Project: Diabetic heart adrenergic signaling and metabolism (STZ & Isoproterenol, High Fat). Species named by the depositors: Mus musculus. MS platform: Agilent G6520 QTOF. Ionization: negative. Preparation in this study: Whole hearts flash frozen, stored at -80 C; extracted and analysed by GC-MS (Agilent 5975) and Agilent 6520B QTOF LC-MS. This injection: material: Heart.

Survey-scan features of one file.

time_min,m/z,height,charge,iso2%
18.87,136.991,1.7e3,-,-
18.87,207.077,1.7e3,-,-
18.91,696.145,8.5e3,1,-
18.91,712.141,6.0e3,1,-
18.91,175.050,5.1e3,-,-
18.94,237.995,2.2e3,-,-
18.96,258.926,3.3e3,-,-
18.97,314.971,1.3e4,-,-
18.97,235.994,3.8e3,-,-
18.99,714.121,4.3e3,1,-
18.99,313.974,3.9e3,-,-
18.99,315.969,2.3e3,-,-
18.99,208.939,1.7e3,-,-
19.01,698.124,3.5e4,1,9
19.01,720.106,4.7e3,1,11
19.01,286.971,4.2e3,-,-
19.01,392.948,3.4e3,-,-
19.02,678.098,6.1e3,1,22
19.02,348.946,2.0e3,-,-
19.02,288.969,1.8e3,-,-
19.04,229.013,1.4e5,1,2
19.04,138.981,1.8e4,-,-
19.04,384.969,1.5e4,1,-
19.04,270.968,1.0e4,-,-
19.04,462.947,4.5e3,-,-
19.04,481.011,3.9e3,-,-
19.04,444.939,2.7e3,-,-
19.04,682.128,2.6e3,1,-
19.04,410.966,1.7e3,-,-
19.06,459.032,6.0e4,1,-
19.06,96.971,3.0e4,-,-
19.06,306.990,9.6e3,1,-
19.06,78.960,6.2e3,-,-
19.06,174.953,1.9e3,-,-
19.07,401.027,7.4e4,1,-
19.07,423.008,6.5e3,-,-
19.07,429.024,5.4e3,1,-
19.07,328.949,3.4e3,-,-
19.07,409.012,2.3e3,-,-
19.09,424.972,7.8e3,1,-
